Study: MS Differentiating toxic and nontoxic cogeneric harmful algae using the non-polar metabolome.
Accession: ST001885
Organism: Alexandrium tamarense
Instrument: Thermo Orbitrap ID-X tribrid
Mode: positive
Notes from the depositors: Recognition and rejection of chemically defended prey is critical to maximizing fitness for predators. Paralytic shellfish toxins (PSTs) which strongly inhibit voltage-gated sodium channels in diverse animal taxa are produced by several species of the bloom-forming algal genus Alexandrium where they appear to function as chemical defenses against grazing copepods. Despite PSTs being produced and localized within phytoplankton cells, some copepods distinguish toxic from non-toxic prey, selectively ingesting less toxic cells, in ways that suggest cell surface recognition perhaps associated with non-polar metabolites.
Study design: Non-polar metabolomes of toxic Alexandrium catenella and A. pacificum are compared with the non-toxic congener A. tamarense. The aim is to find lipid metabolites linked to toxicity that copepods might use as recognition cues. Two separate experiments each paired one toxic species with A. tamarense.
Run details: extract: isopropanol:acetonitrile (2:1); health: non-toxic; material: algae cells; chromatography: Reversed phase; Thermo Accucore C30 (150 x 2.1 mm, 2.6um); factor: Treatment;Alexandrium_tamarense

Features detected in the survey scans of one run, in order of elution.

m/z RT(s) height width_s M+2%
834.573 134 2.9e5 12 -
344.316 134 2.8e5 2 -
703.298 134 2.8e5 2 -
794.503 135 1.9e6 3 12
882.609 135 1.2e6 4 -
882.573 135 9.7e5 3 -
694.489 135 8.8e5 3 -
936.683 135 5.3e5 3 -
607.183 135 4.5e5 3 -
864.514 135 4.3e5 3 -
736.499 135 4.2e5 2 -
736.479 135 3.8e5 4 -
684.267 135 3.8e5 3 -
694.521 135 3.5e5 2 -
896.625 135 3.1e5 3 -
371.101 135 2.3e6 3 15
582.207 135 2.1e6 3 24
868.557 135 2.0e6 3 -
680.473 135 1.6e6 3 -
487.361 135 1.1e6 3 -
821.445 135 9.3e5 6 -
892.657 135 6.9e5 3 -
537.149 135 6.9e5 3 -
372.101 135 6.1e5 2 -
816.562 135 4.4e5 3 -
765.457 135 4.1e5 5 -
1345.815 135 2.9e5 2 -
892.555 136 2.0e6 5 -
816.490 136 1.6e6 6 -
803.434 136 1.5e6 4 -
848.631 136 1.5e6 3 -
443.334 136 1.4e6 3 -
802.547 136 1.0e6 3 -
466.410 136 8.8e5 3 -
421.352 136 6.8e5 3 -
770.542 136 5.8e5 3 -
906.570 136 5.1e5 3 -
641.144 136 4.8e5 4 46
797.568 136 4.2e5 2 -
894.560 136 3.7e5 2 -
846.552 136 3.7e5 2 -
798.571 136 3.5e5 3 -
862.603 136 3.5e5 4 -
940.648 136 3.1e5 8 -
270.316 136 3.1e5 3 -
723.542 136 3.0e5 3 -
691.467 136 2.8e5 3 -
676.500 136 8.5e5 3 -
636.447 136 6.5e5 3 -
682.489 136 4.6e5 5 -
464.431 136 3.7e5 3 -
669.454 136 3.2e5 4 -
854.542 136 3.2e5 2 -
612.468 136 2.9e5 3 -
377.326 137 2.0e6 3 -
804.604 137 1.7e6 3 8
786.552 137 1.4e6 4 -
422.384 137 1.1e6 3 -
926.635 137 4.7e5 4 -
647.441 137 4.2e5 4 -
943.633 137 3.3e5 7 -
532.421 138 3.0e6 3 -
760.578 138 2.6e6 3 7
378.358 138 1.3e6 3 -
786.536 138 1.2e6 3 -
399.308 138 8.5e5 4 -
625.428 138 5.9e5 3 -
568.442 138 3.7e5 3 -
934.604 138 3.6e5 10 -
420.405 138 3.6e5 3 -
836.531 138 3.1e5 3 -
333.300 138 1.9e6 3 -
350.326 138 1.8e6 3 -
487.795 138 9.8e5 4 -
488.794 138 9.0e5 3 -
848.588 138 7.0e5 3 -
783.552 138 6.8e5 4 -
808.518 138 5.6e5 4 -
603.415 138 4.8e5 3 -
289.216 138 3.6e5 3 -
800.495 139 2.2e6 5 8
818.505 139 2.1e6 6 14
784.468 139 1.8e6 3 -
494.803 139 1.6e6 3 -
802.510 139 1.5e6 9 -
407.436 139 1.5e6 4 -
495.802 139 1.4e6 3 -
893.558 139 9.9e5 5 -
355.282 139 7.9e5 3 -
742.421 139 5.7e5 3 -
852.562 139 5.4e5 3 29
581.400 139 4.9e5 7 -
767.473 139 4.5e5 6 -
922.640 139 3.8e5 4 -
531.274 139 3.6e5 5 -
685.500 139 3.2e5 3 -
916.593 139 2.8e5 4 -
807.466 139 3.0e6 4 13
501.811 139 2.9e6 3 -
502.810 139 2.5e6 3 -
